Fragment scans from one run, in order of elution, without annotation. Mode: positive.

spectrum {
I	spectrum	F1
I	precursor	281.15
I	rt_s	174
#MZ	I(rel)
281.1497	1.00
264.1225	0.02
263.1388	0.13
263.1041	0.03
249.1234	0.02
249.0942	0.02
245.1273	0.02
235.1449	0.03
217.1342	0.01
192.1023	0.02
175.0752	0.01
165.1027	0.02
163.0396	0.01
147.0918	0.24
}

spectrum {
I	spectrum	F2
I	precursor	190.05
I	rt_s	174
#MZ	I(rel)
190.0500	0.71
162.0552	1.00
158.0817	0.03
126.0553	0.02
120.0809	0.02
116.0708	0.01
116.0499	0.01
98.0601	0.09
75.0444	0.26
}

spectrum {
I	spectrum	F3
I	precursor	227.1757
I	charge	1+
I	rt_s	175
#MZ	I(rel)
227.1756	0.45
209.1651	0.34
139.0865	0.02
117.1387	0.02
100.1121	1.00
83.0857	0.04
}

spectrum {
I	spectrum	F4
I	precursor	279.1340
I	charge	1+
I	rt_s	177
#MZ	I(rel)
279.1348	1.00
261.1591	0.04
261.1239	0.34
247.1082	0.05
243.1139	0.04
235.1442	0.03
233.1324	0.04
229.0978	0.07
217.1348	0.03
165.0912	0.03
149.0237	0.05
139.0756	0.05
97.0649	0.03
95.0493	0.12
}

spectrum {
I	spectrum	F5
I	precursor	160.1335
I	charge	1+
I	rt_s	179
#MZ	I(rel)
160.1334	0.25
142.1229	1.00
118.0863	0.01
100.0759	0.01
86.0602	0.01
}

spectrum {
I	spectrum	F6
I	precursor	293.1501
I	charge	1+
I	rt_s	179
#MZ	I(rel)
293.1512	1.00
276.1211	0.03
275.1393	0.17
275.1034	0.04
261.1269	0.04
258.1128	0.02
257.1269	0.02
249.1608	0.02
248.1293	0.02
247.1467	0.04
233.1293	0.02
162.0918	0.02
159.0808	0.02
127.0504	0.03
}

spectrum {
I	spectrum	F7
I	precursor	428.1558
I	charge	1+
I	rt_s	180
#MZ	I(rel)
411.1279	0.29
410.1432	0.12
393.1177	0.44
375.1063	0.30
365.1225	0.23
347.1131	0.32
329.1021	0.22
301.1080	0.12
143.0706	0.21
130.1593	1.00
125.0595	0.13
111.0442	0.17
99.0443	0.14
85.0287	0.15
}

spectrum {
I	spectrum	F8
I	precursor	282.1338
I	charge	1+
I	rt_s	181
#MZ	I(rel)
282.1336	0.98
265.1194	0.04
264.1228	1.00
264.0873	0.09
250.1068	0.07
246.1128	0.04
236.1282	0.16
232.0970	0.14
222.1478	0.04
218.1176	0.06
204.1024	0.21
190.0859	0.05
176.1071	0.12
162.0916	0.05
}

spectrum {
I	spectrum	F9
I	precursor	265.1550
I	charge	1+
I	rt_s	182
#MZ	I(rel)
265.1555	1.00
248.1274	0.02
247.1444	0.53
247.1102	0.08
229.1358	0.02
221.1293	0.01
219.1499	0.13
219.1143	0.02
206.1179	0.02
203.1185	0.03
176.1070	0.01
145.1012	0.01
138.1028	0.04
120.0811	0.03
}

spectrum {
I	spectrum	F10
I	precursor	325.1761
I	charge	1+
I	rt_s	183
#MZ	I(rel)
325.1788	0.81
308.1136	0.11
307.1660	0.16
307.1281	0.27
279.1337	0.10
278.1390	0.41
262.1079	0.10
250.1441	0.14
218.1180	0.22
173.0963	0.12
155.0707	0.14
153.1025	0.60
136.0759	1.00
124.0759	0.16
}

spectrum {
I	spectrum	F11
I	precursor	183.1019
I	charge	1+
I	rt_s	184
#MZ	I(rel)
183.1009	0.56
165.0911	0.72
155.1068	0.34
147.0806	0.25
137.0963	0.58
127.0754	0.21
125.0599	0.83
124.0759	0.38
123.0806	0.54
109.1013	0.23
99.0442	1.00
97.0649	0.28
95.0856	0.33
93.0700	0.29
}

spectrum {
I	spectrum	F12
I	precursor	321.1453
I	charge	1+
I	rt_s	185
#MZ	I(rel)
321.1451	1.00
304.1172	0.03
303.1696	0.03
303.1342	0.24
303.0947	0.03
289.1185	0.10
289.0815	0.03
285.1235	0.04
277.1543	0.03
275.1363	0.04
271.1076	0.03
261.1243	0.03
259.1449	0.10
243.1122	0.03
}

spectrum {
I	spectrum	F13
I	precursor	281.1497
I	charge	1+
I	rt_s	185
#MZ	I(rel)
281.1501	1.00
264.1230	0.05
263.1392	0.45
263.1058	0.06
249.1235	0.08
236.1275	0.04
235.1466	0.05
231.1147	0.04
203.1180	0.03
189.1035	0.08
147.0806	0.03
124.0758	0.03
121.1015	0.03
117.0548	0.05
}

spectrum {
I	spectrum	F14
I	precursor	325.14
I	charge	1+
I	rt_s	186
#MZ	I(rel)
325.1390	1.00
308.1133	0.19
307.1649	0.18
307.1284	0.57
293.1135	0.19
280.1176	0.12
279.1331	0.18
265.1195	0.10
262.1074	0.38
261.1208	0.18
234.1123	0.10
191.1066	0.14
173.0961	0.13
145.1017	0.10
}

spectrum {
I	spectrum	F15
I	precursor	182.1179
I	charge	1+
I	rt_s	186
#MZ	I(rel)
182.1177	0.49
164.1072	1.00
164.0712	0.02
154.0861	0.01
149.0836	0.03
140.0707	0.02
136.1122	0.02
136.0760	0.02
94.0653	0.01
}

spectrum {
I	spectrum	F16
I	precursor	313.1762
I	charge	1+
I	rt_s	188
#MZ	I(rel)
313.1768	1.00
296.1127	0.10
295.1653	0.34
295.1276	0.08
277.1549	0.06
271.1654	0.14
253.1561	0.07
231.1020	0.06
191.1188	0.11
179.1186	0.13
173.1076	0.08
161.1075	0.32
149.1075	0.15
137.1074	0.24
}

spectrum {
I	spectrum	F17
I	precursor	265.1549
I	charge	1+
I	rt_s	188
#MZ	I(rel)
265.1555	1.00
247.1444	0.41
247.1091	0.07
233.1280	0.02
233.0927	0.04
229.1343	0.17
220.0972	0.03
219.1507	0.06
206.0818	0.02
203.1551	0.03
201.1401	0.03
179.1180	0.02
162.0919	0.03
124.0759	0.03
}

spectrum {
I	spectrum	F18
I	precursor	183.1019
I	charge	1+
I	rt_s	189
#MZ	I(rel)
183.1015	0.66
165.0912	0.91
155.1068	0.32
147.0805	0.27
137.0962	0.69
127.0755	0.20
125.0599	1.00
123.0806	0.68
119.0857	0.25
109.1013	0.21
99.0442	1.00
97.0649	0.50
95.0856	0.35
93.0700	0.40
}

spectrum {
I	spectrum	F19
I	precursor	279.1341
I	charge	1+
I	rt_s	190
#MZ	I(rel)
279.1347	0.46
262.1080	0.03
261.1599	0.03
261.1243	0.17
261.0931	0.03
247.1087	0.03
243.1145	0.03
234.1123	0.02
233.1315	0.04
229.0981	0.02
173.0958	0.02
149.0235	0.03
147.0919	1.00
124.0760	0.02
}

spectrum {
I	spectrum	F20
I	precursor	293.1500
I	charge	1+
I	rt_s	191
#MZ	I(rel)
293.1504	1.00
276.1233	0.03
275.1390	0.16
275.1033	0.05
261.1237	0.07
248.1278	0.02
247.1443	0.03
243.1117	0.02
231.1502	0.03
206.1041	0.04
147.0919	0.06
136.0761	0.03
124.0760	0.02
122.0600	0.02
}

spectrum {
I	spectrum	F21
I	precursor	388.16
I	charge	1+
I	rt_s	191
#MZ	I(rel)
371.2275	0.20
371.1339	0.21
353.1237	0.64
353.0869	0.25
335.1126	0.50
325.1245	0.19
317.1017	0.20
307.1179	0.43
307.0810	0.19
289.1070	0.34
261.1126	0.19
177.1130	0.20
133.0861	0.68
89.0599	1.00
}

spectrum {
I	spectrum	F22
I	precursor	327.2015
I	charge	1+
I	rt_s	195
#MZ	I(rel)
327.2026	0.09
310.1281	0.02
309.1700	0.02
283.1750	0.02
239.1493	0.02
177.1125	0.11
133.0861	0.57
107.0705	0.02
89.0599	1.00
87.0443	0.03
}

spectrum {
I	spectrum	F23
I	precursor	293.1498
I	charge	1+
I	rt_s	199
#MZ	I(rel)
293.1509	1.00
275.1392	0.35
275.1051	0.03
261.1243	0.07
257.1293	0.06
248.1283	0.05
247.1463	0.04
243.1136	0.04
229.1371	0.03
161.1080	0.03
136.0759	0.03
130.0863	0.03
99.0442	0.03
85.0286	0.03
}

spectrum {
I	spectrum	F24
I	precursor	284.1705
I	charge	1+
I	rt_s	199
#MZ	I(rel)
267.1440	0.19
235.1182	0.01
207.1232	0.02
179.0916	0.01
161.0811	0.06
133.0861	0.16
131.0704	0.02
121.0861	0.02
117.0547	1.00
103.0391	0.02
89.0598	0.18
87.0442	0.02
}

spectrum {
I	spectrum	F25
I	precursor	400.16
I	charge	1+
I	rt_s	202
#MZ	I(rel)
400.1585	0.31
383.1344	0.62
382.1508	0.26
365.1241	1.00
365.0851	0.28
347.1503	0.31
347.1130	0.75
337.1290	0.50
329.1022	0.28
319.1181	0.64
305.1030	0.23
301.1074	0.42
273.1128	0.37
184.0736	0.31
}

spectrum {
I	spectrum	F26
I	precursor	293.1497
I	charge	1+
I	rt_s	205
#MZ	I(rel)
293.1499	1.00
276.1227	0.04
275.1392	0.74
261.1237	0.06
260.1156	0.02
258.1127	0.02
257.1292	0.03
249.1604	0.02
247.1452	0.07
234.1129	0.02
233.1297	0.06
230.1185	0.02
229.1352	0.06
162.0915	0.02
}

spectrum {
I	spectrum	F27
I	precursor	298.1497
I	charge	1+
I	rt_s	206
#MZ	I(rel)
281.1239	0.04
280.1188	0.03
263.1500	0.03
235.1182	0.04
223.1181	0.08
161.0813	0.05
147.0654	0.02
133.0862	0.02
117.0548	1.00
113.0599	0.03
103.0755	0.19
103.0391	0.15
89.0599	0.06
87.0443	0.04
}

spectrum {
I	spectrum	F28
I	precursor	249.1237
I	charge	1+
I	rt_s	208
#MZ	I(rel)
249.1243	1.00
231.1492	0.02
231.1138	0.16
221.0928	0.02
214.0864	0.05
205.1339	0.09
203.1183	0.65
190.1102	0.17
189.1029	0.19
188.1073	0.15
175.0878	0.03
162.0912	0.02
161.0963	0.02
119.0856	0.02
}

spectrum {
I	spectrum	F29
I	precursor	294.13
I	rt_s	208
#MZ	I(rel)
294.1334	0.71
276.1957	0.04
276.1225	1.00
262.1043	0.07
258.1118	0.08
248.1277	0.11
244.0972	0.03
234.1122	0.03
230.1179	0.18
216.1024	0.04
202.1231	0.03
188.1066	0.03
138.1280	0.03
88.0758	0.02
}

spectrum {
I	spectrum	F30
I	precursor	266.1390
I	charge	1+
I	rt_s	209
#MZ	I(rel)
266.1388	1.00
248.1283	0.96
248.0916	0.08
248.0574	0.06
234.1127	0.08
230.1178	0.44
222.1136	0.04
220.1331	0.04
206.1174	0.05
206.0813	0.04
202.1229	0.09
194.1178	0.10
188.1072	0.06
99.0442	0.13
}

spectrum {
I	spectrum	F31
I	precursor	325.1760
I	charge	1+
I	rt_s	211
#MZ	I(rel)
325.1763	1.00
310.1526	0.09
308.1133	0.03
307.1652	0.12
307.1271	0.07
293.1131	0.05
289.1548	0.16
279.1332	0.04
266.1627	0.10
263.1756	0.30
251.1394	0.12
215.1212	0.05
179.1181	0.35
124.0759	0.05
}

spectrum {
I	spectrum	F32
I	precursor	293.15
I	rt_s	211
#MZ	I(rel)
293.1497	1.00
276.1236	0.03
275.1392	0.58
261.1240	0.06
260.1151	0.01
257.1295	0.03
248.1287	0.03
247.1451	0.10
233.1308	0.02
229.1370	0.03
187.1112	0.01
165.0547	0.01
159.1170	0.01
124.0760	0.02
}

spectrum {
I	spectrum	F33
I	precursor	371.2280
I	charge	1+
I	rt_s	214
#MZ	I(rel)
371.2311	0.04
327.2015	0.01
283.1746	0.01
177.1124	0.12
133.0861	0.57
131.0705	0.01
107.0704	0.02
89.0598	1.00
87.0443	0.04
}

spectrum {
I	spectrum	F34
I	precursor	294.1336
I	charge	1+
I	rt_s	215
#MZ	I(rel)
294.1334	0.82
276.1228	1.00
262.1072	0.02
258.1128	0.03
248.1282	0.12
248.0921	0.03
244.0968	0.03
241.1434	0.03
230.1178	0.19
216.1022	0.03
202.1224	0.03
188.1065	0.02
155.1068	0.05
87.0442	0.02
}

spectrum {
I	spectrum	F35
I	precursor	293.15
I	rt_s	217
#MZ	I(rel)
293.1502	1.00
276.1232	0.04
275.1397	0.24
261.1241	0.09
248.1284	0.11
247.1468	0.05
243.1137	0.04
230.1183	0.04
220.0977	0.04
202.1230	0.03
190.1232	0.03
187.1115	0.03
173.0955	0.03
138.0914	0.08
}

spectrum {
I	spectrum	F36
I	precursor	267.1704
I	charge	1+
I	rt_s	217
#MZ	I(rel)
267.1704	1.00
249.1599	0.23
231.1497	0.39
203.1550	0.08
143.0705	0.12
139.0390	0.07
133.0860	0.08
129.0547	0.14
125.0599	0.06
111.0441	0.15
103.0754	0.04
101.0598	0.09
89.0598	0.21
75.0452	0.05
}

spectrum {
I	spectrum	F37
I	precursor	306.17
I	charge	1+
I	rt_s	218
#MZ	I(rel)
306.1697	1.00
288.1595	0.13
288.1253	0.03
274.1440	0.15
274.1086	0.02
274.0366	0.02
262.1804	0.04
260.1654	0.04
256.1337	0.09
253.1068	0.02
228.1384	0.06
214.0862	0.02
205.0863	0.03
96.0809	0.09
}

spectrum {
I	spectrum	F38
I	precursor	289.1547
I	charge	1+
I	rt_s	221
#MZ	I(rel)
289.1568	0.32
271.1072	0.01
257.1287	1.00
242.1052	0.03
229.1340	0.11
214.1103	0.03
}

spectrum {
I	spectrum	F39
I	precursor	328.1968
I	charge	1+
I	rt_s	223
#MZ	I(rel)
311.1700	0.13
223.1177	0.01
177.1123	0.05
161.0810	0.07
133.0860	0.15
131.0704	0.02
117.0547	1.00
103.0390	0.02
89.0598	0.27
87.0442	0.03
}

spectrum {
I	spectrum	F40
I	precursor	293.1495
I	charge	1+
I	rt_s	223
#MZ	I(rel)
293.1504	1.00
276.1229	0.13
275.1390	0.20
261.1242	0.16
258.1128	0.06
248.1284	0.21
243.1137	0.06
206.1040	0.07
204.1387	0.07
202.1231	0.06
165.0911	0.08
139.0755	0.13
97.0651	0.07
95.0493	0.31
}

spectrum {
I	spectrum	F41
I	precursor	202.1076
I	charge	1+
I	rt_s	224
#MZ	I(rel)
202.1073	0.09
185.0810	0.03
170.0813	0.29
160.0970	0.65
156.0656	0.10
143.0704	0.03
142.0864	1.00
142.0502	0.05
128.0707	0.27
114.0551	0.14
111.0441	0.03
100.0758	0.11
100.0394	0.19
96.0445	0.12
}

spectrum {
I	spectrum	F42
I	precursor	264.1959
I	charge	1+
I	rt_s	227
#MZ	I(rel)
264.1960	1.00
246.1489	0.02
246.1121	0.05
246.0769	0.01
232.1325	0.01
218.1170	0.02
204.1008	0.01
167.1070	0.06
149.0964	0.05
124.1122	0.08
123.1171	0.01
121.1013	0.20
107.0856	0.06
98.0965	0.05
}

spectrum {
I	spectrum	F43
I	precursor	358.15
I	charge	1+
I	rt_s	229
#MZ	I(rel)
341.1234	0.68
323.1492	0.34
323.1126	1.00
305.1384	0.42
305.1019	0.46
295.1175	0.44
277.1433	0.22
277.1075	0.56
263.0909	0.23
259.1337	0.21
259.0966	0.27
249.1122	0.24
231.1020	0.28
217.0866	0.24
}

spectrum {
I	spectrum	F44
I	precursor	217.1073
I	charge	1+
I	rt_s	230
#MZ	I(rel)
217.1065	0.26
172.0971	0.09
171.1169	0.06
161.0811	0.13
143.0705	0.15
139.0755	0.07
129.0547	0.54
123.0805	0.08
115.0754	0.30
111.0441	1.00
104.0345	0.06
101.0599	0.11
97.0650	0.12
83.0493	0.26
}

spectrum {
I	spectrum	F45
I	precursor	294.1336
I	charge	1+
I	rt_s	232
#MZ	I(rel)
294.1337	0.64
276.1596	0.05
276.1230	0.18
262.1075	1.00
248.1280	0.05
234.1128	0.08
230.0815	0.05
216.1021	0.04
202.0864	0.12
189.0778	0.04
188.1064	0.03
188.0705	0.07
174.0909	0.06
160.0757	0.06
}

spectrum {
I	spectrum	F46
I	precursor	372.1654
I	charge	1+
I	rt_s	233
#MZ	I(rel)
355.1393	0.63
337.1284	1.00
337.0910	0.30
319.1545	0.27
319.1180	0.69
309.1331	0.38
301.1072	0.28
291.1227	0.55
273.1124	0.41
259.0968	0.28
245.1178	0.30
231.1021	0.27
210.1490	0.25
173.0963	0.23
}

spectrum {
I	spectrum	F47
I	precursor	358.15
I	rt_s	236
#MZ	I(rel)
341.2175	0.30
341.1268	0.02
323.1130	0.04
305.1382	0.02
297.1904	0.02
295.1182	0.02
277.1072	0.02
253.1646	0.02
177.1124	0.14
147.1017	0.39
133.0861	0.52
103.0755	1.00
89.0598	0.77
87.0442	0.03
}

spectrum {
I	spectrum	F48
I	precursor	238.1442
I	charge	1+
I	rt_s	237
#MZ	I(rel)
238.1441	1.00
220.1332	0.02
220.0977	0.02
208.1333	0.01
206.1179	0.68
206.0819	0.02
191.0942	0.03
178.0862	0.02
174.0915	0.01
164.1070	0.03
150.0916	0.36
136.0758	0.03
89.0598	0.04
87.0442	0.19
}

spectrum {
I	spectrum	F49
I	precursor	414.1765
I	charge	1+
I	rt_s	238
#MZ	I(rel)
414.1797	0.56
397.1530	0.49
379.1400	1.00
379.1006	0.42
361.1284	0.65
351.1459	0.37
351.1051	0.28
343.1179	0.27
333.1337	0.59
333.0963	0.32
319.1181	0.27
315.1227	0.45
301.1076	0.24
287.1279	0.34
}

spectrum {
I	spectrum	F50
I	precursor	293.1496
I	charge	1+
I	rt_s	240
#MZ	I(rel)
293.1496	1.00
276.1224	0.06
275.1751	0.05
275.1388	0.19
261.1237	0.07
248.1284	0.08
247.1438	0.08
204.1389	0.06
187.1119	0.07
173.0963	0.05
159.1171	0.05
136.0759	0.06
124.0759	0.30
122.0600	0.04
}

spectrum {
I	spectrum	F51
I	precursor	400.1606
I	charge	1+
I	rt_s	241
#MZ	I(rel)
383.1309	0.54
365.1613	0.33
365.1236	1.00
347.1506	0.34
347.1125	0.65
337.1284	0.56
329.1385	0.26
319.1179	0.63
301.1434	0.26
301.1071	0.45
291.1232	0.32
273.1125	0.37
141.0548	0.53
99.0441	0.32
}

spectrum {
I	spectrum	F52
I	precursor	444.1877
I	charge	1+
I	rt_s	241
#MZ	I(rel)
409.1552	1.00
409.1104	0.43
391.1409	0.99
381.1604	0.41
373.1286	0.55
363.1446	0.74
363.1065	0.38
345.1337	0.67
331.1176	0.47
327.1230	0.38
317.1016	0.38
303.1224	0.40
299.1270	0.36
285.1126	0.41
}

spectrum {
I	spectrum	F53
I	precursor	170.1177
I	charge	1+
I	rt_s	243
#MZ	I(rel)
170.1177	0.74
153.0911	0.19
142.1228	0.31
135.0805	0.44
125.0962	0.93
124.1122	0.47
107.0856	0.93
100.1122	0.12
97.1013	1.00
93.0700	0.18
86.0602	0.13
83.0857	0.58
81.0701	0.15
79.0545	0.40
}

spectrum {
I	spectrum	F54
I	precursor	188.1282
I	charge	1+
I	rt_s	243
#MZ	I(rel)
171.1018	0.04
170.1178	1.00
153.0912	0.19
152.1072	0.09
142.1229	0.21
135.0806	0.25
128.0707	0.04
125.0962	0.36
124.1122	0.14
107.0856	0.32
97.1013	0.26
93.0700	0.05
83.0858	0.12
79.0545	0.07
}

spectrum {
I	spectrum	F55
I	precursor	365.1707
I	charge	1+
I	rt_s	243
#MZ	I(rel)
365.1713	1.00
347.1602	0.24
347.1186	0.03
333.1445	0.10
319.1171	0.02
315.1334	0.14
305.1467	0.02
301.1111	0.03
287.1363	0.03
283.1065	0.03
273.1209	0.03
261.1243	0.04
260.1157	0.06
241.1226	0.02
}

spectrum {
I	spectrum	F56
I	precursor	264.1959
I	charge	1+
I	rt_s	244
#MZ	I(rel)
264.1959	1.00
246.1856	0.01
246.1124	0.02
232.0611	0.01
220.2063	0.04
167.1068	0.07
149.0963	0.08
124.1122	0.14
123.1169	0.04
121.1013	0.26
107.0856	0.08
105.0700	0.01
98.0965	0.09
93.0700	0.01
}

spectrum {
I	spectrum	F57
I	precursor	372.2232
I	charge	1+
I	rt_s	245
#MZ	I(rel)
372.2205	0.02
355.1968	0.10
337.1270	0.01
267.1441	0.01
249.1330	0.02
177.1124	0.05
161.0811	0.10
133.0860	0.22
131.0704	0.01
117.0547	1.00
103.0390	0.02
89.0598	0.30
87.0442	0.03
}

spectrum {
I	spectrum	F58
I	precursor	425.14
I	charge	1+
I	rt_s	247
#MZ	I(rel)
425.1361	1.00
407.1809	0.41
407.1312	0.80
393.1201	0.42
389.1203	0.67
379.1435	0.40
361.1273	0.62
343.1178	0.45
315.1230	0.47
301.1081	0.48
255.1020	0.53
241.1228	0.44
227.1087	0.40
109.0649	0.43
}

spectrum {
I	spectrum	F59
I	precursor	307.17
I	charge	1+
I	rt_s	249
#MZ	I(rel)
289.1546	1.00
275.1391	0.15
275.1023	0.03
274.1310	0.03
261.1604	0.10
261.1111	0.02
257.1289	0.05
247.1056	0.02
243.1367	0.02
229.1350	0.11
215.1060	0.02
201.0879	0.02
173.0958	0.02
145.1015	0.02
}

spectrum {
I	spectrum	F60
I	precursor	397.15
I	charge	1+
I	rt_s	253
#MZ	I(rel)
397.1451	1.00
380.1337	0.61
379.1410	0.90
365.1315	0.51
361.1255	0.65
333.1349	0.74
319.1215	0.45
315.1229	0.68
301.1075	0.47
273.1128	0.52
269.1173	0.44
255.1005	0.44
227.1071	0.54
213.0908	0.53
}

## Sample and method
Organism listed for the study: Coral reef
Study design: Exudates released by coral reef primary producers (two corals and three algal types) from Mo'orea were profiled by untargeted LC-MS/MS in incubation experiments. The design compares producer incubations with control seawater aquaria, in day and night incubations.
Run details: setting: coral reef, Mo'orea (mesocosm incubation); material: seawater exudate (dissolved organic matter)
Project: IIN - Coral Reef Metabolites Moorea
Keywords: GNPS, iin, coral reef, Moorea
